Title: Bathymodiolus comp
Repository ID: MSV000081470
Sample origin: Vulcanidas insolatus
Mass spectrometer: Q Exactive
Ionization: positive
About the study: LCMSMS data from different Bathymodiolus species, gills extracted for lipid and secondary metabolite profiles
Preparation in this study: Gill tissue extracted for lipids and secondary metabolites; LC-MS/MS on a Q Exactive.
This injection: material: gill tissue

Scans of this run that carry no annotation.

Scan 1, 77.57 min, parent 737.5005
idx	peak_mz	intensity
1	737.503	100.0
2	90.977	16.9
3	226.952	11.0
4	216.922	7.9
5	158.964	7.1
6	80.948	4.9
7	198.975	4.4
8	198.957	2.0
9	218.921	1.6
10	82.945	1.3
11	62.982	1.2
12	714.467	1.1
13	499.768	1.1
14	435.193	1.0

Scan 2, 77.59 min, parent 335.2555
idx	peak_mz	intensity
1	274.193	100.0
2	238.217	70.7
3	303.141	40.4
4	219.875	23.7
5	90.977	22.9
6	62.982	22.8
7	335.257	21.2
8	80.948	15.6
9	308.808	15.6
10	201.864	12.1
11	250.894	10.5
12	324.900	10.2
13	254.888	9.6
14	226.895	9.4

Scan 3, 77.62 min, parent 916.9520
idx	peak_mz	intensity
1	395.886	100.0
2	90.977	81.8
3	226.951	81.0
4	409.903	65.9
5	381.870	46.6
6	158.964	35.4
7	216.922	28.8
8	498.835	23.4
9	319.834	21.1
10	80.948	20.7
11	337.843	20.3
12	512.849	19.1
13	351.860	18.8
14	440.792	9.5

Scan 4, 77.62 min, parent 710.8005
idx	peak_mz	intensity
1	90.977	100.0
2	226.951	69.3
3	158.964	51.4
4	216.923	44.8
5	80.948	37.1
6	164.008	31.1
7	120.966	28.4
8	576.704	19.8
9	547.469	19.4
10	82.945	10.9
11	198.957	9.9
12	562.690	8.2
13	548.477	7.9
14	569.453	7.5

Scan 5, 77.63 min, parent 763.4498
idx	peak_mz	intensity
1	198.974	100.0
2	763.443	29.2
3	226.951	22.7
4	435.188	14.4
5	90.977	13.6
6	218.920	11.5
7	158.964	9.2
8	216.985	8.7
9	120.966	8.0
10	164.008	8.0
11	487.245	7.4
12	216.923	6.5
13	621.487	6.0
14	509.224	5.9

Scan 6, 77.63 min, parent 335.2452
idx	peak_mz	intensity
1	274.193	100.0
2	238.216	64.6
3	303.141	32.9
4	219.875	22.4
5	62.982	22.0
6	90.977	19.3
7	80.948	16.0
8	308.808	15.6
9	201.864	10.3
10	309.815	9.2
11	324.900	8.7
12	103.956	8.5
13	253.879	8.3
14	132.959	7.7

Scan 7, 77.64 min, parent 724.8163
idx	peak_mz	intensity
1	468.738	100.0
2	482.754	88.1
3	454.722	52.1
4	90.977	48.9
5	576.706	31.9
6	562.691	29.5
7	504.778	28.0
8	590.726	25.5
9	158.964	22.1
10	226.952	21.1
11	526.705	19.7
12	544.790	18.5
13	548.678	17.6
14	484.734	17.1

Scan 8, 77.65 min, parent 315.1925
idx	peak_mz	intensity
1	254.212	100.0
2	254.248	55.3
3	269.267	41.7
4	255.215	8.1
5	270.243	7.9
6	62.983	7.8
7	102.948	7.4
8	163.006	6.9
9	268.263	6.4
10	144.995	5.9
11	255.157	5.3
12	270.271	5.1
13	240.233	4.9
14	197.921	4.7

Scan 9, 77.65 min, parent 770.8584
idx	peak_mz	intensity
1	482.754	100.0
2	496.770	81.7
3	226.952	77.7
4	468.739	38.0
5	90.977	28.0
6	158.964	23.3
7	572.820	17.2
8	481.757	16.8
9	307.135	13.1
10	216.922	12.7
11	516.759	12.4
12	498.748	12.0
13	483.756	9.1
14	497.773	8.9

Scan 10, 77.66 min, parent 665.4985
idx	peak_mz	intensity
1	148.013	100.0
2	558.485	78.6
3	540.475	61.6
4	130.003	21.2
5	90.977	16.5
6	548.675	15.2
7	226.951	13.9
8	198.956	12.1
9	559.489	12.0
10	158.964	9.9
11	541.476	9.5
12	80.948	7.1
13	216.923	6.8
14	562.693	6.1

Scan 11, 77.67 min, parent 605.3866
idx	peak_mz	intensity
1	605.387	100.0
2	216.922	10.5
3	90.977	8.5
4	80.948	7.1
5	158.964	4.2
6	226.951	4.0
7	206.893	1.1
8	82.945	0.7
9	62.982	0.6
10	378.674	0.6

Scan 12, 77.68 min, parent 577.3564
idx	peak_mz	intensity
1	577.354	100.0
2	90.977	26.6
3	158.964	21.1
4	226.952	6.3
5	80.948	3.6
6	487.322	3.1
7	198.956	2.9
8	505.333	1.8
9	82.945	1.4
10	517.330	1.3
11	188.927	1.2
12	429.281	1.2
13	383.183	1.2
14	216.921	1.2

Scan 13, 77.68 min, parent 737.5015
idx	peak_mz	intensity
1	737.502	100.0
2	90.977	18.4
3	226.951	10.7
4	158.964	10.1
5	216.924	6.6
6	80.948	5.7
7	198.975	2.0
8	62.982	1.8
9	560.700	1.6
10	198.958	1.5
11	477.996	1.3
12	494.737	1.3
13	496.728	1.3
14	214.786	1.2

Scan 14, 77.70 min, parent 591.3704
idx	peak_mz	intensity
1	591.371	100.0
2	90.977	16.8
3	158.964	8.1
4	226.951	7.3
5	216.922	6.6
6	80.948	5.5
7	545.362	3.5
8	387.013	1.7
9	454.995	1.5
10	485.067	1.0
11	82.945	0.8
12	221.871	0.8

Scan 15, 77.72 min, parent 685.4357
idx	peak_mz	intensity
1	685.435	100.0
2	226.951	29.6
3	90.977	25.1
4	216.923	19.7
5	218.920	18.5
6	158.964	12.6
7	80.948	9.8
8	82.945	4.7
9	208.891	1.7
10	198.956	1.3
11	91.058	1.1
12	485.023	1.1
13	216.023	1.1
14	62.982	1.0

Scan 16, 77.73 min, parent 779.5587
idx	peak_mz	intensity
1	779.557	100.0
2	749.546	86.5
3	748.537	32.9
4	90.977	32.7
5	226.951	22.4
6	719.536	19.4
7	158.964	17.9
8	750.550	15.6
9	146.982	13.7
10	271.094	9.4
11	216.923	9.2
12	733.516	9.0
13	80.948	8.7
14	705.516	8.2

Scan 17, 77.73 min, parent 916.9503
idx	peak_mz	intensity
1	395.887	100.0
2	226.951	76.1
3	409.902	73.3
4	90.977	65.5
5	158.964	55.1
6	381.871	46.3
7	216.923	29.2
8	351.860	21.2
9	80.948	19.8
10	512.850	19.8
11	498.836	19.4
12	454.807	19.0
13	337.844	16.5
14	319.834	16.0

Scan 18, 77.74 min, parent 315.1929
idx	peak_mz	intensity
1	254.212	100.0
2	254.248	50.7
3	269.267	37.8
4	102.949	7.2
5	62.982	6.6
6	270.243	6.6
7	255.155	6.0
8	163.006	5.7
9	255.213	5.3
10	116.964	4.8
11	240.233	4.5
12	144.995	4.5
13	270.271	4.2
14	268.264	4.2

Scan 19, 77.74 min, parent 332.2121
idx	peak_mz	intensity
1	332.212	100.0
2	270.270	29.4
3	269.267	8.6
4	268.263	3.5
5	271.272	3.3
6	98.985	2.8
7	322.902	1.7
8	103.956	1.1
9	144.959	0.9
10	132.959	0.9
11	80.948	0.9

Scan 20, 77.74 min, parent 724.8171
idx	peak_mz	intensity
1	468.738	100.0
2	482.755	89.9
3	454.721	55.8
4	90.977	48.0
5	576.707	33.9
6	590.720	28.9
7	504.779	27.4
8	562.692	27.3
9	158.964	26.8
10	226.952	25.9
11	556.718	22.9
12	484.733	19.7
13	544.790	19.0
14	502.744	17.8

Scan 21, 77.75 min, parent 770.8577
idx	peak_mz	intensity
1	482.754	100.0
2	226.952	88.4
3	496.770	75.8
4	468.738	40.7
5	90.977	28.1
6	158.964	27.6
7	572.822	15.7
8	216.923	15.0
9	307.135	13.2
10	481.758	12.0
11	498.748	11.4
12	483.754	11.2
13	443.127	10.4
14	516.761	10.2

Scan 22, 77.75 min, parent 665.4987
idx	peak_mz	intensity
1	148.013	100.0
2	558.486	80.1
3	540.475	61.0
4	130.003	23.4
5	90.977	19.7
6	226.951	15.1
7	198.957	13.5
8	559.488	12.2
9	158.964	9.8
10	548.674	9.1
11	541.484	9.0
12	216.923	7.8
13	66.950	7.2
14	80.948	6.4

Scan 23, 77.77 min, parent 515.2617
idx	peak_mz	intensity
1	515.263	100.0
2	90.977	11.8
3	158.964	7.0
4	59.050	4.1
5	226.951	3.9
6	398.748	3.9
7	412.763	3.6
8	395.313	3.5
9	164.920	3.1
10	80.948	2.8
11	107.967	1.8
12	447.292	1.6
13	310.851	1.5
14	62.982	1.2

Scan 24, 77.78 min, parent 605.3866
idx	peak_mz	intensity
1	605.387	100.0
2	216.922	10.8
3	90.977	7.8
4	80.948	7.4
5	158.964	4.6
6	226.951	4.1
7	206.893	2.5
8	294.918	0.6
9	128.954	0.5
10	86.050	0.5
11	60.938	0.5

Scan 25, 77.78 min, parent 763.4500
idx	peak_mz	intensity
1	198.974	100.0
2	763.445	27.3
3	226.951	23.4
4	90.977	14.8
5	435.187	14.6
6	218.919	11.8
7	216.985	11.0
8	158.964	9.8
9	164.008	8.1
10	216.923	5.7
11	299.196	5.7
12	509.224	5.5
13	621.481	5.4
14	176.993	5.3

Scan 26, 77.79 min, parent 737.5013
idx	peak_mz	intensity
1	737.502	100.0
2	90.977	15.5
3	226.951	11.2
4	158.964	9.1
5	80.948	5.5
6	198.975	5.1
7	216.923	4.8
8	198.957	2.0
9	62.982	1.4
10	69.070	1.1
11	518.783	1.1
12	545.713	1.0
13	311.872	1.0
14	201.094	0.9

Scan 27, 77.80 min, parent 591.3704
idx	peak_mz	intensity
1	591.372	100.0
2	90.977	15.9
3	545.360	5.5
4	80.948	5.1
5	226.950	5.0
6	387.010	4.2
7	158.964	3.9
8	216.922	1.9
9	397.899	1.5
10	423.886	1.5
11	454.995	1.2
12	62.982	1.0
13	195.838	1.0
14	569.216	1.0

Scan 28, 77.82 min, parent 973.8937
idx	peak_mz	intensity
1	90.977	100.0
2	226.952	97.5
3	158.964	65.9
4	216.923	35.9
5	631.281	26.1
6	545.271	25.7
7	630.780	25.7
8	630.281	22.4
9	80.948	22.2
10	545.770	18.8
11	544.270	10.5
12	544.778	9.2
13	631.778	9.2
14	611.750	7.9

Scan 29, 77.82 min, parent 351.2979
idx	peak_mz	intensity
1	290.245	100.0
2	274.978	13.7
3	351.298	12.2
4	291.248	9.0
5	139.015	9.0
6	272.982	6.6
7	336.272	4.6
8	292.262	3.4
9	322.900	3.4
10	340.914	3.1
11	82.027	2.5
12	277.238	1.2
13	221.011	1.2
14	262.039	1.2

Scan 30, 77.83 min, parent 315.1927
idx	peak_mz	intensity
1	254.212	100.0
2	254.248	51.8
3	269.267	41.6
4	163.006	11.6
5	102.948	8.6
6	255.215	8.0
7	270.244	7.2
8	270.270	6.3
9	255.157	5.7
10	268.264	5.5
11	144.995	5.1
12	62.982	4.8
13	84.081	4.6
14	240.232	4.4

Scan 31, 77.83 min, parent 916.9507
idx	peak_mz	intensity
1	395.886	100.0
2	226.951	66.6
3	90.977	57.0
4	409.902	52.8
5	158.964	34.4
6	381.870	31.4
7	216.923	26.4
8	337.845	19.5
9	80.948	18.4
10	470.805	17.0
11	440.793	16.0
12	512.851	15.3
13	427.913	13.4
14	498.835	13.4

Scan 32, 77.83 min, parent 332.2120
idx	peak_mz	intensity
1	332.212	100.0
2	270.270	28.7
3	269.267	7.7
4	268.263	3.4
5	271.272	3.1
6	98.985	2.7
7	322.902	2.3
8	132.959	1.1
9	103.956	1.1
10	102.948	1.0
11	131.987	0.9
12	321.906	0.9
13	85.946	0.9
14	91.055	0.8

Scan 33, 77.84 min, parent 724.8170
idx	peak_mz	intensity
1	482.753	100.0
2	468.738	96.6
3	454.721	49.7
4	90.977	43.7
5	576.707	31.8
6	504.776	27.6
7	158.964	25.7
8	562.692	25.3
9	590.722	24.4
10	556.718	24.2
11	226.951	21.0
12	519.766	20.6
13	548.678	19.0
14	484.736	18.2

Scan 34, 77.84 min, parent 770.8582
idx	peak_mz	intensity
1	482.754	100.0
2	496.770	76.1
3	226.952	73.2
4	468.738	39.3
5	90.977	23.4
6	158.964	21.3
7	572.823	15.9
8	498.749	13.2
9	307.135	12.4
10	516.761	11.4
11	216.923	11.2
12	483.754	10.9
13	497.770	10.8
14	481.759	10.0

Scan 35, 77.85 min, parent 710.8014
idx	peak_mz	intensity
1	90.977	100.0
2	226.952	60.6
3	158.963	43.2
4	216.923	41.9
5	164.008	37.9
6	80.948	29.1
7	120.966	23.4
8	562.690	12.8
9	547.474	12.0
10	569.451	11.0
11	198.957	6.8
12	584.079	6.7
13	198.975	6.3
14	576.706	6.3

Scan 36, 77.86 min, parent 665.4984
idx	peak_mz	intensity
1	148.013	100.0
2	558.485	81.8
3	540.475	65.5
4	130.003	21.6
5	90.977	17.7
6	226.951	16.4
7	548.675	15.6
8	198.957	12.6
9	559.488	10.5
10	158.964	10.4
11	216.922	8.7
12	541.477	8.3
13	80.949	6.7
14	562.692	6.4

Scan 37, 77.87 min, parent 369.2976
idx	peak_mz	intensity
1	369.298	100.0
2	90.977	14.1
3	164.921	10.7
4	232.907	7.1
5	344.862	5.3
6	285.814	4.4
7	101.060	4.3
8	80.948	3.9
9	326.853	3.8
10	183.063	3.7
11	59.050	3.2
12	301.142	3.0
13	308.843	2.9
14	340.915	2.7

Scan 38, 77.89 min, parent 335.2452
idx	peak_mz	intensity
1	274.193	100.0
2	238.216	64.8
3	303.141	38.2
4	62.982	28.0
5	219.875	24.5
6	80.948	19.4
7	90.977	16.7
8	308.808	13.9
9	201.864	10.9
10	250.892	10.2
11	253.881	10.0
12	254.888	9.8
13	163.006	8.5
14	324.901	8.4

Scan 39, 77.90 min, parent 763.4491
idx	peak_mz	intensity
1	198.974	100.0
2	763.447	29.0
3	226.951	23.4
4	90.977	17.7
5	435.188	14.9
6	218.920	13.9
7	158.964	11.1
8	487.241	8.5
9	216.985	7.7
10	216.923	7.7
11	164.008	6.7
12	120.966	6.7
13	299.196	5.8
14	509.225	5.6

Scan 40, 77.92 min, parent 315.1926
idx	peak_mz	intensity
1	254.212	100.0
2	254.248	49.8
3	269.267	38.1
4	102.948	8.0
5	255.215	7.7
6	163.006	7.3
7	255.157	6.6
8	270.242	6.4
9	144.995	5.7
10	62.982	5.7
11	84.081	4.6
12	308.809	4.5
13	270.270	4.3
14	116.964	4.2

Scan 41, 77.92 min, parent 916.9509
idx	peak_mz	intensity
1	395.886	100.0
2	90.977	81.9
3	226.951	74.8
4	409.902	68.9
5	381.870	54.9
6	158.964	40.8
7	319.834	27.2
8	216.923	22.8
9	337.845	22.0
10	470.804	19.8
11	351.860	18.4
12	440.793	18.2
13	454.808	18.1
14	80.948	17.8

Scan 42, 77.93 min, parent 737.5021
idx	peak_mz	intensity
1	737.502	100.0
2	90.977	16.7
3	226.951	9.5
4	158.964	8.8
5	216.923	6.3
6	80.948	5.1
7	198.975	5.0
8	339.156	1.5
9	439.913	1.4
10	198.958	1.3
11	494.732	1.2
12	62.982	1.1
13	120.967	1.0
14	55.055	0.9

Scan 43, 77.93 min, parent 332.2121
idx	peak_mz	intensity
1	332.212	100.0
2	270.270	29.8
3	269.267	9.1
4	268.263	3.3
5	271.273	3.2
6	98.985	3.0
7	322.902	2.5
8	103.956	1.1
9	132.959	1.1
10	131.988	1.0
11	321.905	1.0
12	144.959	0.9
13	85.946	0.9

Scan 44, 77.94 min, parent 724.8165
idx	peak_mz	intensity
1	468.738	100.0
2	482.753	86.9
3	454.723	56.2
4	90.977	56.0
5	504.779	36.5
6	576.708	31.8
7	226.952	30.2
8	562.695	29.2
9	158.964	26.5
10	556.716	26.0
11	590.724	25.4
12	544.791	20.9
13	549.816	20.8
14	542.704	20.1

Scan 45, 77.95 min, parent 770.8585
idx	peak_mz	intensity
1	482.754	100.0
2	226.952	81.0
3	496.770	75.0
4	468.737	44.5
5	90.977	27.5
6	158.964	27.2
7	216.922	17.6
8	572.822	16.8
9	307.134	12.8
10	516.763	12.8
11	498.750	11.8
12	454.722	10.7
13	510.786	10.4
14	80.948	9.9

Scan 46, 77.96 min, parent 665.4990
idx	peak_mz	intensity
1	148.013	100.0
2	558.486	77.9
3	540.475	54.8
4	130.003	22.2
5	90.977	15.6
6	226.951	14.8
7	158.964	12.2
8	198.957	11.2
9	559.488	10.0
10	548.677	10.0
11	541.478	9.1
12	216.923	7.0
13	80.948	6.9
14	62.982	4.3

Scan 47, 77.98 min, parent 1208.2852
idx	peak_mz	intensity
1	1208.289	100.0
2	226.951	35.5
3	90.977	34.9
4	158.964	30.0
5	216.924	10.8
6	687.486	3.2
7	198.975	2.9
8	218.920	2.8
9	1151.512	2.6
10	524.051	2.5
11	1204.944	2.4
12	352.946	2.4
13	410.856	2.2
14	308.751	2.0

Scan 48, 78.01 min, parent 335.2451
idx	peak_mz	intensity
1	274.193	100.0
2	238.216	64.4
3	303.141	31.6
4	62.982	27.2
5	219.875	24.3
6	90.977	18.7
7	80.948	16.2
8	308.807	15.1
9	324.900	10.9
10	201.865	10.9
11	250.894	10.7
12	253.881	9.3
13	309.814	8.8
14	220.884	8.6

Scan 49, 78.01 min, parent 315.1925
idx	peak_mz	intensity
1	254.212	100.0
2	254.248	48.8
3	269.267	35.4
4	270.243	8.0
5	102.948	7.4
6	255.156	7.3
7	62.982	6.5
8	268.264	6.4
9	163.005	6.4
10	255.214	6.3
11	144.995	5.7
12	270.270	5.1
13	116.964	5.1
14	84.081	5.1

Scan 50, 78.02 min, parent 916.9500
idx	peak_mz	intensity
1	395.886	100.0
2	226.951	71.0
3	90.977	68.3
4	409.902	59.5
5	381.871	49.6
6	158.964	47.2
7	216.923	25.1
8	498.834	19.1
9	337.845	18.8
10	80.948	17.9
11	454.809	17.7
12	364.740	16.6
13	456.788	16.1
14	319.835	15.8

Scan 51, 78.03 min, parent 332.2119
idx	peak_mz	intensity
1	332.212	100.0
2	270.270	34.3
3	269.267	9.3
4	268.263	3.6
5	98.985	3.3
6	271.273	3.0
7	322.902	1.8

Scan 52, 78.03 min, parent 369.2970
idx	peak_mz	intensity
1	369.298	100.0
2	164.920	12.4
3	90.977	11.1
4	232.908	7.0
5	285.817	5.6
6	344.862	5.1
7	183.063	3.8
8	80.948	3.7
9	101.060	3.6
10	326.852	3.0
11	308.842	2.7
12	301.142	2.6
13	297.819	2.2
14	59.050	2.2

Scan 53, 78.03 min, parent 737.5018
idx	peak_mz	intensity
1	737.503	100.0
2	90.977	14.7
3	226.951	10.4
4	158.964	9.0
5	216.922	7.2
6	80.948	6.2
7	198.975	5.5
8	218.920	1.8
9	62.982	1.6
10	494.736	1.3
11	146.982	1.2
12	198.959	1.2
13	372.298	0.9
14	134.842	0.9

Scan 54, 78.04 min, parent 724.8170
idx	peak_mz	intensity
1	468.739	100.0
2	482.754	83.5
3	454.722	43.0
4	90.977	33.5
5	504.778	31.0
6	576.707	30.8
7	562.692	26.4
8	226.952	24.1
9	590.721	23.5
10	158.964	23.0
11	502.745	21.0
12	556.716	21.0
13	519.763	20.8
14	484.731	19.4

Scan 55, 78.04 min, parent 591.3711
idx	peak_mz	intensity
1	591.371	100.0
2	90.977	16.7
3	226.951	7.2
4	158.964	6.8
5	80.948	6.6
6	216.922	5.2
7	387.010	3.9
8	545.360	3.9
9	237.294	1.3
10	82.945	1.2
11	80.952	1.0
12	522.414	1.0
13	521.331	0.9
14	284.297	0.9

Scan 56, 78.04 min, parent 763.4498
idx	peak_mz	intensity
1	198.974	100.0
2	763.445	29.6
3	226.951	23.4
4	90.977	18.4
5	435.188	16.3
6	218.919	11.7
7	158.964	10.6
8	216.984	9.1
9	216.922	9.1
10	509.224	7.6
11	164.008	7.4
12	487.240	7.3
13	120.966	6.8
14	176.992	5.5

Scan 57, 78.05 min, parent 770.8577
idx	peak_mz	intensity
1	482.754	100.0
2	226.951	88.5
3	496.770	74.9
4	468.737	38.8
5	158.964	30.7
6	90.977	26.8
7	216.923	15.4
8	572.823	15.3
9	516.760	12.6
10	498.750	12.6
11	307.136	11.9
12	558.806	10.8
13	483.755	9.8
14	454.722	9.3

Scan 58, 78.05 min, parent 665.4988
idx	peak_mz	intensity
1	148.013	100.0
2	558.485	81.0
3	540.475	59.2
4	130.003	21.6
5	226.951	14.0
6	90.977	14.0
7	198.957	13.6
8	559.488	12.6
9	548.671	11.1
10	541.477	10.8
11	158.964	10.1
12	216.922	6.4
13	80.948	4.9
14	562.692	4.6

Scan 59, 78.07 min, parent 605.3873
idx	peak_mz	intensity
1	605.387	100.0
2	216.923	11.3
3	90.977	7.8
4	80.948	6.2
5	158.964	4.2
6	226.951	3.8
7	206.894	2.6
8	62.982	0.7
9	427.211	0.6
10	128.953	0.6
11	91.058	0.5
12	321.953	0.5
13	111.948	0.5

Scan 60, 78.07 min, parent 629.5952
idx	peak_mz	intensity
1	268.263	100.0
2	240.232	86.8
3	90.977	52.1
4	226.951	29.0
5	301.284	26.7
6	158.964	24.5
7	216.922	22.6
8	329.316	21.3
9	80.948	18.1
10	301.141	16.7
11	269.267	4.8
12	230.938	3.3
13	241.236	3.1
14	350.986	3.1

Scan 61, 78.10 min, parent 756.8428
idx	peak_mz	intensity
1	90.977	100.0
2	688.484	69.6
3	158.964	66.4
4	226.952	59.0
5	216.922	42.8
6	80.948	36.6
7	184.073	29.0
8	482.752	10.5
9	689.487	7.9
10	218.919	7.8
11	146.982	7.2
12	82.946	7.1
13	352.898	6.5
14	198.975	6.1

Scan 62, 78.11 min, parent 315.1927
idx	peak_mz	intensity
1	254.212	100.0
2	254.248	46.4
3	269.267	39.4
4	255.215	9.8
5	102.948	8.1
6	163.006	7.8
7	62.982	7.2
8	255.158	6.5
9	116.964	6.5
10	268.264	6.4
11	270.243	6.1
12	144.995	5.7
13	270.270	4.8
14	240.233	4.3

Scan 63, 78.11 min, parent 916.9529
idx	peak_mz	intensity
1	395.886	100.0
2	226.951	77.7
3	90.977	76.7
4	409.901	67.5
5	381.871	47.4
6	158.964	33.4
7	216.923	29.4
8	337.845	24.2
9	512.851	23.1
10	80.948	21.1
11	319.834	19.9
12	351.860	18.1
13	198.974	16.1
14	454.807	14.5

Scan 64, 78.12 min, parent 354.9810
idx	peak_mz	intensity
1	90.977	100.0
2	82.945	64.0
3	62.982	35.0
4	247.094	23.5
5	263.088	21.7
6	91.058	21.5
7	311.056	21.5
8	158.964	21.3
9	285.010	18.5
10	80.948	12.7
11	326.078	10.9
12	344.913	9.4
13	73.047	8.7
14	326.901	8.2

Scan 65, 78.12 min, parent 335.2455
idx	peak_mz	intensity
1	274.193	100.0
2	238.216	73.4
3	303.140	39.0
4	62.982	27.4
5	219.875	24.3
6	90.977	22.1
7	80.948	20.0
8	308.809	14.6
9	201.865	12.3
10	250.894	11.7
11	324.900	10.0
12	309.816	9.1
13	119.951	9.0
14	208.884	8.0

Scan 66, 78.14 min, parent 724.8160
idx	peak_mz	intensity
1	468.738	100.0
2	482.754	99.1
3	454.723	54.8
4	90.977	44.7
5	576.708	36.0
6	562.693	34.0
7	504.780	29.1
8	226.951	26.2
9	590.725	23.0
10	544.795	20.5
11	502.744	20.3
12	440.707	20.1
13	549.813	19.5
14	556.714	19.2

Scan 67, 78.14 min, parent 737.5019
idx	peak_mz	intensity
1	737.502	100.0
2	90.977	18.1
3	226.951	11.9
4	158.964	8.1
5	80.948	4.8
6	216.923	4.5
7	198.975	3.8
8	237.295	1.8
9	62.982	1.8
10	218.921	1.1
11	339.157	0.9
12	90.924	0.8

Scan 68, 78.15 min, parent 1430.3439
idx	peak_mz	intensity
1	1430.345	100.0
2	226.951	16.9
3	216.924	4.4
4	687.486	1.5
5	760.114	1.4
6	750.376	1.2
7	439.920	1.2
8	499.272	1.1
9	397.074	1.0

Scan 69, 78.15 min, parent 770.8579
idx	peak_mz	intensity
1	482.754	100.0
2	226.952	72.9
3	496.769	72.6
4	468.738	38.0
5	90.977	29.2
6	158.964	21.2
7	572.821	17.1
8	498.748	13.2
9	216.922	13.1
10	307.134	12.8
11	516.761	12.2
12	481.755	12.2
13	454.721	10.6
14	558.809	9.4

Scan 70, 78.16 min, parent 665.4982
idx	peak_mz	intensity
1	148.013	100.0
2	558.485	82.8
3	540.475	62.1
4	130.003	26.0
5	90.977	17.3
6	198.956	12.0
7	226.952	11.4
8	548.674	11.2
9	559.487	10.5
10	541.479	10.2
11	158.964	8.8
12	216.922	8.1
13	80.948	6.5
14	562.690	4.7

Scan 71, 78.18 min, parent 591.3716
idx	peak_mz	intensity
1	591.371	100.0
2	90.977	18.3
3	226.952	7.6
4	66.924	7.6
5	80.949	6.3
6	158.964	5.7
7	216.922	5.1
8	545.362	4.0
9	387.011	1.5
10	82.945	1.4
11	89.060	1.0
12	61.937	1.0
13	318.908	0.9
14	440.084	0.9

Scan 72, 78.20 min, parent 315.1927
idx	peak_mz	intensity
1	254.212	100.0
2	254.248	48.2
3	269.267	37.7
4	270.243	8.4
5	163.005	8.0
6	62.982	7.6
7	255.157	6.9
8	102.949	6.7
9	270.270	6.6
10	255.215	6.3
11	268.264	5.4
12	240.233	5.4
13	84.081	4.6
14	144.995	4.5

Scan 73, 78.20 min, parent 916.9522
idx	peak_mz	intensity
1	226.952	100.0
2	395.886	98.3
3	409.902	87.5
4	90.977	75.6
5	381.871	54.4
6	158.964	48.3
7	67.014	34.7
8	216.923	32.5
9	337.845	27.2
10	512.848	21.8
11	80.948	20.8
12	319.835	20.6
13	454.809	20.3
14	333.850	19.4

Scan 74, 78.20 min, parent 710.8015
idx	peak_mz	intensity
1	90.977	100.0
2	226.952	68.8
3	158.964	52.6
4	164.008	47.6
5	120.966	41.0
6	216.923	37.8
7	80.948	33.2
8	547.471	21.9
9	576.709	21.9
10	569.454	20.1
11	62.982	9.8
12	562.691	8.5
13	395.810	7.5
14	82.946	6.9

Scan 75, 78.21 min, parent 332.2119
idx	peak_mz	intensity
1	332.212	100.0
2	270.270	32.9
3	269.267	10.1
4	268.263	3.8
5	271.272	3.4
6	98.985	2.7
7	322.902	2.0

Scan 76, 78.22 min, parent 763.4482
idx	peak_mz	intensity
1	198.974	100.0
2	226.951	29.1
3	763.442	25.4
4	90.977	17.0
5	435.189	13.0
6	158.964	12.2
7	218.920	11.5
8	216.985	9.0
9	120.966	8.6
10	216.923	6.9
11	487.243	6.6
12	509.224	5.6
13	299.195	5.5
14	80.948	5.0

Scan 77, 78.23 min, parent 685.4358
idx	peak_mz	intensity
1	685.436	100.0
2	226.951	29.5
3	90.977	27.5
4	216.922	24.8
5	218.920	22.4
6	158.964	20.3
7	80.948	10.6
8	82.945	5.4
9	62.982	1.5
10	198.957	1.5
11	208.913	1.5
12	208.892	1.4
13	148.981	1.3
14	436.228	1.3

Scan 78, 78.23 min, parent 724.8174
idx	peak_mz	intensity
1	482.754	100.0
2	468.738	94.9
3	454.722	54.0
4	90.977	43.7
5	576.710	36.6
6	226.952	33.4
7	562.694	32.1
8	504.779	29.5
9	590.726	29.4
10	158.964	26.7
11	556.719	26.3
12	484.734	24.2
13	549.813	24.1
14	548.675	19.3

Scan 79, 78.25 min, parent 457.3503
idx	peak_mz	intensity
1	457.350	100.0
2	129.052	12.1
3	90.977	6.1
4	294.956	5.1
5	80.948	3.3
6	59.050	3.1
7	250.894	2.7
8	247.907	2.7
9	275.940	2.4
10	308.973	2.4
11	220.884	1.8
12	264.910	1.3
13	107.967	1.2
14	413.859	1.2

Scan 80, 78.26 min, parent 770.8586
idx	peak_mz	intensity
1	482.754	100.0
2	226.952	74.7
3	496.770	69.2
4	468.738	38.1
5	90.977	26.7
6	158.964	21.1
7	572.821	15.2
8	216.923	14.9
9	481.758	12.4
10	498.751	12.1
11	307.134	11.5
12	483.755	11.2
13	558.807	10.5
14	516.758	10.1

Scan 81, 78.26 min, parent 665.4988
idx	peak_mz	intensity
1	148.013	100.0
2	558.485	79.4
3	540.475	63.5
4	130.003	23.5
5	90.977	15.9
6	198.957	14.1
7	559.488	12.4
8	226.952	11.4
9	548.677	10.8
10	158.964	9.5
11	541.478	9.5
12	562.689	6.1
13	216.922	5.8
14	80.948	5.3

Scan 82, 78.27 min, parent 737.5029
idx	peak_mz	intensity
1	737.496	100.0
2	90.977	20.2
3	226.952	11.7
4	158.964	10.2
5	216.923	7.8
6	80.948	6.4
7	198.974	4.5
8	574.709	3.4
9	339.157	1.8
10	218.919	1.7
11	198.957	1.6
12	62.982	1.3
13	496.732	1.2
14	196.939	1.1

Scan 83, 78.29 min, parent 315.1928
idx	peak_mz	intensity
1	254.212	100.0
2	254.248	51.6
3	269.267	40.3
4	163.005	9.3
5	102.949	8.5
6	270.242	8.2
7	255.216	7.2
8	66.978	6.8
9	144.996	6.4
10	268.264	6.1
11	62.982	5.6
12	84.081	5.4
13	270.270	5.3
14	116.964	4.7

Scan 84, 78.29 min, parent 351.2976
idx	peak_mz	intensity
1	290.245	100.0
2	351.298	13.9
3	274.979	12.8
4	139.015	9.3
5	291.248	9.0
6	336.274	5.9
7	272.981	4.8
8	292.261	3.7
9	109.050	2.5
10	136.074	1.3
11	196.974	1.3
12	340.914	1.2
13	262.037	1.1
14	82.027	1.1

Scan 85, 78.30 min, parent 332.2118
idx	peak_mz	intensity
1	332.212	100.0
2	270.270	33.1
3	269.267	9.3
4	268.263	4.0
5	271.272	2.9
6	98.985	2.8
7	322.902	2.1

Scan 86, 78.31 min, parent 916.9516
idx	peak_mz	intensity
1	395.885	100.0
2	226.951	93.8
3	90.977	76.4
4	409.901	71.6
5	158.964	50.0
6	381.870	48.3
7	80.948	27.3
8	216.923	25.3
9	456.788	23.8
10	512.849	22.2
11	337.845	21.6
12	351.860	21.3
13	498.836	18.3
14	484.820	15.2

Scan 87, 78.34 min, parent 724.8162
idx	peak_mz	intensity
1	468.738	100.0
2	482.754	89.6
3	454.722	60.5
4	90.977	40.5
5	576.706	34.3
6	504.778	31.3
7	562.694	28.0
8	226.952	23.7
9	556.716	22.8
10	590.723	21.5
11	158.964	20.7
12	519.765	20.5
13	542.702	19.7
14	505.744	18.6

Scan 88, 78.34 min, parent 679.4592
idx	peak_mz	intensity
1	679.460	100.0
2	576.708	12.1
3	562.692	11.7
4	90.977	8.4
5	528.687	7.1
6	226.951	4.0
7	564.672	3.9
8	534.658	3.8
9	546.684	3.7
10	560.701	3.7
11	578.691	3.6
12	548.674	3.5
13	563.689	3.3
14	158.964	3.2

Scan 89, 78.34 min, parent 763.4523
idx	peak_mz	intensity
1	198.974	100.0
2	763.444	27.9
3	226.951	26.0
4	90.977	15.7
5	435.189	15.1
6	218.919	13.0
7	158.964	11.7
8	216.985	8.7
9	216.923	7.2
10	80.948	6.9
11	164.008	6.1
12	509.224	5.5
13	299.196	5.3
14	487.242	5.3

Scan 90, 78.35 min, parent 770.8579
idx	peak_mz	intensity
1	482.754	100.0
2	226.952	74.2
3	496.770	71.1
4	468.738	35.7
5	90.977	28.1
6	158.964	22.7
7	498.749	14.3
8	572.820	13.8
9	516.760	13.1
10	216.923	12.7
11	481.757	11.9
12	558.807	10.7
13	307.134	10.1
14	483.753	9.2

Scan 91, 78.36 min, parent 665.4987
idx	peak_mz	intensity
1	148.013	100.0
2	558.485	85.4
3	540.474	65.5
4	130.003	22.8
5	90.977	17.3
6	226.951	14.6
7	198.956	12.9
8	548.675	11.0
9	559.487	9.9
10	158.964	9.8
11	541.479	8.9
12	66.957	6.2
13	562.690	5.6
14	216.923	5.5
